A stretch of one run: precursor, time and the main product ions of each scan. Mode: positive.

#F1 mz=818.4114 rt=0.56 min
very strong, >60%: 415.212
strong, 25-60%: 432.238 387.181
medium, 5-25%: 818.408 404.207 119.086 281.138
weak, <5%: 135.081 267.123

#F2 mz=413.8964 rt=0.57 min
very strong, >60%: 88.113
strong, 25-60%: 397.249 119.084
medium, 5-25%: 177.095

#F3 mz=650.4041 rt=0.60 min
very strong, >60%: 650.403 219.174
medium, 5-25%: 415.211 235.181 236.185 119.086
weak, <5%: 432.238 454.171 437.189 453.170 203.142

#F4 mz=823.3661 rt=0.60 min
very strong, >60%: 437.193
medium, 5-25%: 823.366 409.162
weak, <5%: 453.167

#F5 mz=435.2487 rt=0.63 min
very strong, >60%: 418.220
strong, 25-60%: 119.086
medium, 5-25%: 120.089 435.246 229.002 135.081 136.084 121.093 183.042
weak, <5%: 283.144 417.219 137.086 284.148 165.031 107.087 379.108

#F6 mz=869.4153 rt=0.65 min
very strong, >60%: 455.167 454.170
strong, 25-60%: 453.166

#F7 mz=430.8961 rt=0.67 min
very strong, >60%: 133.065 297.136
strong, 25-60%: 415.211 279.121 414.199 119.085
medium, 5-25%: 395.298 413.312 280.116 151.076 264.133 111.045 135.078 280.132 396.186 98.983 413.203
weak, <5%: 413.185 120.089 134.073 105.069 320.910 414.227 297.156 261.107 147.069 263.124 175.149

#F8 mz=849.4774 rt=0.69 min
very strong, >60%: 416.216 417.219
strong, 25-60%: 415.212 418.221 434.245 433.242
medium, 5-25%: 432.237 435.247 119.086 120.089 437.194 282.143 281.139
weak, <5%: 135.082 435.175 283.145 136.085

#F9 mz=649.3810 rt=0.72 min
very strong, >60%: 235.181
medium, 5-25%: 649.385 453.168
weak, <5%: 86.097 437.188

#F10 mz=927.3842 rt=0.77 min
very strong, >60%: 513.178 927.380
strong, 25-60%: 867.358
medium, 5-25%: 453.157
weak, <5%: 379.104 437.195

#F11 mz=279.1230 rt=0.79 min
very strong, >60%: 98.977
strong, 25-60%: 159.033 158.997 201.046 149.024
medium, 5-25%: 219.054 219.090 219.020 133.066
weak, <5%: 205.088 173.053 111.046

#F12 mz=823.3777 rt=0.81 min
very strong, >60%: 437.194
strong, 25-60%: 823.378 409.168
medium, 5-25%: 455.169 453.167 438.195
weak, <5%: 454.171 408.185 439.200 407.186

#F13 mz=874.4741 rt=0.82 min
very strong, >60%: 460.269
strong, 25-60%: 415.212
medium, 5-25%: 443.241 119.086
weak, <5%: 443.205 281.139 460.178 459.180

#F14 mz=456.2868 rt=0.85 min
very strong, >60%: 88.114
strong, 25-60%: 421.330 59.063
medium, 5-25%: 403.323 119.087 439.331 385.309 439.351 439.245 156.141 397.199 261.112 439.294
weak, <5%: 133.065 396.227 251.225 357.320 171.114 88.080 321.241 287.234

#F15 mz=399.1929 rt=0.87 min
very strong, >60%: 343.130 399.196
medium, 5-25%: 119.085 287.065 338.968 283.104 227.046 120.088 299.160 83.050
weak, <5%: 175.016 235.150 257.055 339.216 220.124 382.308 147.118 199.069 129.069 107.084 133.066

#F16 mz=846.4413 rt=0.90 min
very strong, >60%: 415.212
strong, 25-60%: 432.238
medium, 5-25%: 846.438 281.139 119.086
weak, <5%: 135.081 397.198

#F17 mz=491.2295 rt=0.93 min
very strong, >60%: 491.230
medium, 5-25%: 59.063 432.220 403.357 473.373 431.248 388.198 340.178
weak, <5%: 409.188 119.090 409.158 365.136 409.179 211.157 437.337 429.182 323.262 322.172

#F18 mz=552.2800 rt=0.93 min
very strong, >60%: 451.166 552.286
medium, 5-25%: 395.105 331.130 496.222 377.093 387.194 517.386
weak, <5%: 433.150 433.166 535.398 275.070

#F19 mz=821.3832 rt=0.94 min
very strong, >60%: 437.194 407.183
strong, 25-60%: 821.381
medium, 5-25%: 453.168 423.158
weak, <5%: 479.239

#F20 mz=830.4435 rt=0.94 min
very strong, >60%: 415.212
strong, 25-60%: 399.205 416.225 432.238
medium, 5-25%: 119.085 437.205 264.134 434.246 414.233 632.157 343.138 281.143
weak, <5%: 398.211 439.244 770.295 416.249 414.912 263.132 407.180 397.197 129.058 279.117 446.246 417.214 120.089 770.222 256.302

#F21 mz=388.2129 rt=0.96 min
very strong, >60%: 371.201 388.214
strong, 25-60%: 315.133
medium, 5-25%: 175.018 185.135 371.310 157.104 259.070 221.157 159.115 328.075 129.056 173.094 328.084 231.075 259.198 119.085 203.140 174.106 163.074 133.062 175.108
weak, <5%: 143.087 353.282 145.103 111.046 105.067 201.133

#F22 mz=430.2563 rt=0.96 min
very strong, >60%: 430.259 133.064 251.128
medium, 5-25%: 88.114 385.200 413.193 279.120
weak, <5%: 413.215 119.086 199.112 395.181 357.152 261.113 134.103 235.139 133.096 233.121 263.131 120.087 395.194 105.068

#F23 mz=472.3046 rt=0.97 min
very strong, >60%: 88.114
strong, 25-60%: 427.215
medium, 5-25%: 455.245 401.334 437.340 455.364 321.169 419.346 119.083 303.149 279.230 153.092 455.321 412.179 352.174 102.127 303.165 133.060 437.351 437.384 74.099 133.104 256.299 120.086 119.098 437.232 409.339
weak, <5%: 133.075

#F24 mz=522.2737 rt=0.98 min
very strong, >60%: 449.148
strong, 25-60%: 505.218 393.085
medium, 5-25%: 337.022 260.994 105.070
weak, <5%: 385.164 265.108 437.188 466.167 119.049

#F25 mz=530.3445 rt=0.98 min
very strong, >60%: 474.150
strong, 25-60%: 513.410 477.383 410.175 495.408 459.374 88.114
medium, 5-25%: 327.198 512.383 512.211 133.081 495.388 474.173 473.151 377.296 119.086 161.130 474.194 116.112 74.102 400.992 373.227 281.252
weak, <5%: 256.304 116.143

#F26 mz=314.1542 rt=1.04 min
very strong, >60%: 91.056 149.024 150.026
strong, 25-60%: 92.060 206.091
medium, 5-25%: 205.084 297.244 279.237 261.221 297.197 133.073 121.103
weak, <5%: 233.234 65.044 297.275 121.029 119.084

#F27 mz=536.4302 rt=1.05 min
very strong, >60%: 501.393 519.234
medium, 5-25%: 393.084 536.426 483.383 223.168 519.411 449.143 277.215 465.371 399.181 256.301 257.305 337.022 133.064 105.071 205.156 449.159
weak, <5%: 279.122 341.282 393.301 260.991 389.307 163.150 187.145 476.292 258.307 279.229

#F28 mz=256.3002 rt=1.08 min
very strong, >60%: 256.300
medium, 5-25%: 60.084 57.074
weak, <5%: 71.088 58.069 85.103

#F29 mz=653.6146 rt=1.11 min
very strong, >60%: 256.300
strong, 25-60%: 257.303
medium, 5-25%: 653.617

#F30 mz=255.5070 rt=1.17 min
very strong, >60%: 126.101
strong, 25-60%: 219.210 83.089
medium, 5-25%: 126.091

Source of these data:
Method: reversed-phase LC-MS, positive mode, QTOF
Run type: pooled QC
Data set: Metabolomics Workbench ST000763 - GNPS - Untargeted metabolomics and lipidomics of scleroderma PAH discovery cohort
